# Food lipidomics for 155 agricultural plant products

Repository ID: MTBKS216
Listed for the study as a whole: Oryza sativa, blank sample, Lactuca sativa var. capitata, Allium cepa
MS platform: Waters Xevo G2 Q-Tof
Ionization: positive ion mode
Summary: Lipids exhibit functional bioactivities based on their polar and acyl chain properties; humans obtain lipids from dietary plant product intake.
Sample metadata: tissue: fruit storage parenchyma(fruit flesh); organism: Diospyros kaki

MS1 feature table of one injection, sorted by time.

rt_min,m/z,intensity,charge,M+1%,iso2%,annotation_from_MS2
7.80,863.690,2.3e3,1,42,-,
7.80,969.586,2.0e3,1,66,103,
7.81,197.083,1.2e3,1,11,-,
7.83,924.788,1.1e3,-,-,-,
7.83,960.824,8.4e2,-,-,-,
7.85,844.736,1.3e4,1,63,17,C53H98NO6+
7.85,886.772,3.0e3,1,49,-,
7.86,885.766,2.1e3,-,-,-,
7.86,855.517,9.4e2,1,86,-,
7.87,766.650,3.9e3,1,45,22,
7.87,857.521,1.6e3,1,37,-,
7.89,912.792,4.1e3,1,48,26,
7.89,899.790,1.4e3,-,-,-,
7.89,768.710,1.0e3,1,43,-,
7.90,870.752,2.1e4,1,67,24,TG 52:5; C55H96O6 [M+NH4]+
7.90,911.778,3.1e3,-,-,-,
7.90,884.765,8.4e2,-,-,-,
7.91,875.706,1.8e3,1,52,22,
7.97,938.824,1.7e3,-,-,-,
7.97,147.931,1.1e3,-,-,-,
7.97,536.431,9.9e2,1,42,-,
7.98,898.776,2.5e3,1,31,12,
7.98,896.767,1.1e4,-,-,-,
7.99,938.803,2.5e3,-,-,-,
7.99,937.796,2.5e3,-,-,-,
7.99,170.134,8.3e2,-,-,-,
8.00,897.771,6.7e3,-,-,-,
8.00,820.742,2.5e3,-,-,-,
8.00,794.717,1.2e3,-,-,-,
8.01,939.821,1.4e3,-,-,-,
8.01,924.793,1.2e3,-,-,-,
8.01,822.735,9.3e2,-,-,-,
8.02,862.767,1.1e3,-,-,-,
8.02,169.133,8.7e2,-,-,-,
8.03,820.735,3.8e3,1,46,-,
8.03,821.735,2.2e3,-,-,-,
8.05,858.742,1.2e3,-,-,-,
8.06,888.778,1.1e3,-,-,-,
8.06,887.772,9.6e2,-,-,-,
8.06,846.752,5.8e3,1,59,25,
8.08,391.283,1.4e3,1,24,-,
8.08,858.761,1.0e3,-,-,-,
8.08,779.629,1.9e3,-,-,-,
8.09,391.288,1.3e3,-,-,-,
8.10,887.784,1.2e3,-,-,-,
8.10,804.639,8.4e2,-,-,-,
8.11,778.617,1.0e3,-,-,-,
8.12,782.722,1.1e3,-,-,-,
8.12,149.933,1.1e3,-,-,-,
8.14,188.958,1.1e3,-,-,-,
8.14,190.957,8.7e2,-,-,-,
8.15,808.752,1.3e3,-,-,-,
8.15,808.729,1.7e3,-,-,-,
8.16,914.807,1.2e3,-,-,-,
8.17,391.291,9.8e2,-,-,-,
8.18,708.664,1.2e3,-,-,-,
8.19,847.757,2.1e3,-,-,-,
8.20,808.741,1.2e3,-,-,-,
8.20,888.800,9.4e2,-,-,-,
8.21,874.768,2.1e3,-,-,-,
8.21,889.788,8.8e2,-,-,-,
8.21,805.644,1.1e3,-,-,-,
8.21,779.628,2.2e3,-,-,-,
8.23,914.805,3.9e3,1,51,19,
8.23,900.811,1.4e3,-,-,-,
8.24,872.769,1.8e4,1,61,23,C55H102NO6+
8.24,913.792,3.8e3,-,-,-,
8.24,877.727,1.1e3,1,71,-,
8.29,898.784,2.3e4,1,66,24,TG 54:5; C57H100O6 [M+NH4]+
8.29,940.821,3.9e3,1,64,29,
8.29,939.811,3.3e3,-,-,-,
8.29,926.813,1.7e3,-,-,-,
8.30,780.632,1.5e3,1,33,-,
8.30,927.837,9.2e2,1,58,-,
8.31,903.745,1.6e3,1,56,-,
8.33,778.624,1.2e3,-,-,-,
8.35,810.747,8.4e2,-,-,-,
8.35,779.632,3.3e3,-,-,-,
8.36,805.649,1.6e3,1,59,-,
8.38,391.285,1.2e3,-,-,-,
8.38,188.959,9.9e2,-,-,-,
8.38,149.930,9.1e2,-,-,-,
8.40,822.752,3.2e3,1,53,-,
8.40,823.750,1.6e3,-,-,-,
8.40,864.796,9.9e2,-,-,-,
8.41,890.818,1.8e3,-,-,-,
8.43,853.717,9.5e2,-,-,-,
8.43,890.805,2.7e3,1,35,-,
8.43,823.759,8.5e2,-,-,-,
8.44,848.767,9.0e3,1,62,20,
8.45,780.643,9.1e2,-,-,-,
8.45,889.784,1.4e3,-,-,-,
8.46,170.131,1.7e3,-,-,-,
8.47,916.822,2.4e3,-,-,-,
8.47,889.799,1.2e3,-,-,-,
8.47,169.133,9.7e2,-,-,-,
8.47,877.811,8.8e2,-,-,-,
8.48,874.783,1.0e4,-,-,-,TG 52:3; C55H100O6 [M+NH4]+
8.48,876.795,3.1e3,-,-,-,
8.49,780.632,1.4e3,-,-,-,
8.50,875.786,6.7e3,-,-,-,
8.50,915.813,2.0e3,-,-,-,
8.50,902.819,9.7e2,-,-,-,
8.52,147.932,1.0e3,-,-,-,
8.52,876.785,2.0e3,1,44,-,
8.52,188.958,9.8e2,-,-,-,
8.53,778.620,1.4e3,-,-,-,
8.54,779.630,2.7e3,-,-,-,
8.54,810.756,1.1e3,-,-,-,
8.56,391.287,1.1e3,1,38,-,
8.56,806.651,9.6e2,-,-,-,
8.57,805.652,1.1e3,-,-,-,
8.58,391.282,1.6e3,-,-,-,
8.59,942.841,1.2e3,-,-,-,
8.59,902.804,1.0e3,-,-,-,
8.59,190.958,1.0e3,-,-,-,
8.59,900.798,4.8e3,-,-,-,
8.59,806.663,1.3e3,-,-,-,
8.59,805.633,1.1e3,-,-,-,
8.61,779.636,1.2e3,-,-,-,
8.61,778.643,1.0e3,-,-,-,
8.61,149.023,8.8e2,-,-,-,
8.62,188.960,8.9e2,-,-,-,
8.63,901.800,1.7e3,-,-,-,
8.63,779.621,9.1e2,-,-,-,
8.64,391.288,1.2e3,-,-,-,
8.64,188.956,8.6e2,-,-,-,
8.66,149.930,1.0e3,-,-,-,
8.67,806.650,9.9e2,-,-,-,
8.69,188.960,9.6e2,-,-,-,
8.69,170.127,9.2e2,-,-,-,
8.71,926.829,1.1e3,-,-,-,
8.72,170.131,1.0e3,-,-,-,
8.74,149.930,1.3e3,-,-,-,
8.74,147.931,1.1e3,-,-,-,
8.76,169.132,1.5e3,-,-,-,
8.76,926.815,8.6e2,-,-,-,
8.77,807.656,9.7e2,1,57,-,
8.78,824.767,2.0e3,-,-,-,
8.79,825.777,9.5e2,1,43,-,
8.81,169.136,8.5e2,-,-,-,
8.82,851.776,1.4e3,-,-,-,
8.82,391.287,1.0e3,-,-,-,
8.83,850.782,3.2e3,1,46,-,
8.85,170.128,9.3e2,-,-,-,
8.85,919.858,8.6e2,-,-,-,
8.86,114.092,8.7e2,-,-,-,
8.86,918.837,1.9e3,-,-,-,
8.86,917.825,1.5e3,-,-,-,
8.87,876.797,7.7e3,-,-,-,
8.87,878.806,1.8e3,-,-,-,
8.88,919.843,1.2e3,1,43,-,
8.88,183.146,9.0e2,-,-,-,
8.89,877.802,4.3e3,-,-,-,
8.90,943.831,1.5e3,-,-,-,
8.91,904.824,2.0e3,-,-,-,
8.91,169.133,1.1e3,-,-,-,
8.92,902.813,8.3e3,-,-,-,
8.92,919.829,8.4e2,-,-,-,
8.92,930.840,9.3e2,-,-,-,
8.93,903.815,4.7e3,-,-,-,
8.93,391.282,1.3e3,-,-,-,
8.93,944.857,1.5e3,-,-,-,
8.93,918.846,8.3e2,-,-,-,
8.94,188.958,9.0e2,-,-,-,
8.95,945.852,8.7e2,1,32,-,
8.99,149.929,1.2e3,-,-,-,
9.00,734.672,2.5e3,-,-,-,
9.01,720.660,9.9e2,1,53,-,
9.01,1367.241,8.5e2,1,98,-,
9.03,692.630,1.7e4,1,46,-,C47H82NO2+
9.03,397.381,1.1e4,1,33,-,
9.06,735.683,1.1e3,-,-,-,
9.08,1022.817,1.5e3,1,38,-,
9.08,170.131,9.4e2,-,-,-,
9.10,1021.815,2.3e3,-,-,-,
9.10,1047.836,1.5e3,-,-,-,
9.12,1048.840,1.2e3,1,42,-,
9.14,1022.829,1.0e3,-,-,-,
9.16,1022.809,1.1e3,-,-,-,
9.17,169.131,9.0e2,-,-,-,
9.18,1021.817,1.0e3,-,-,-,
9.22,763.631,1.6e3,-,-,-,
9.22,169.134,8.6e2,-,-,-,
9.24,763.615,1.2e3,-,-,-,
9.24,762.630,2.4e3,-,-,-,
9.25,170.130,9.4e2,1,18,-,
9.25,789.646,1.2e3,1,35,31,
9.27,788.640,1.4e3,-,-,-,
9.30,190.958,1.1e3,-,-,-,
9.32,391.276,9.9e2,1,39,-,
9.33,788.638,9.5e2,-,-,-,
9.33,878.810,1.1e3,-,-,-,
9.34,762.620,1.2e3,-,-,-,
9.34,391.283,1.5e3,-,-,-,
9.35,904.830,1.1e3,-,-,-,
9.42,149.023,1.2e3,-,-,-,
9.42,397.382,2.5e3,-,-,-,
9.42,694.641,1.7e3,-,-,-,
9.42,762.633,8.4e2,-,-,-,
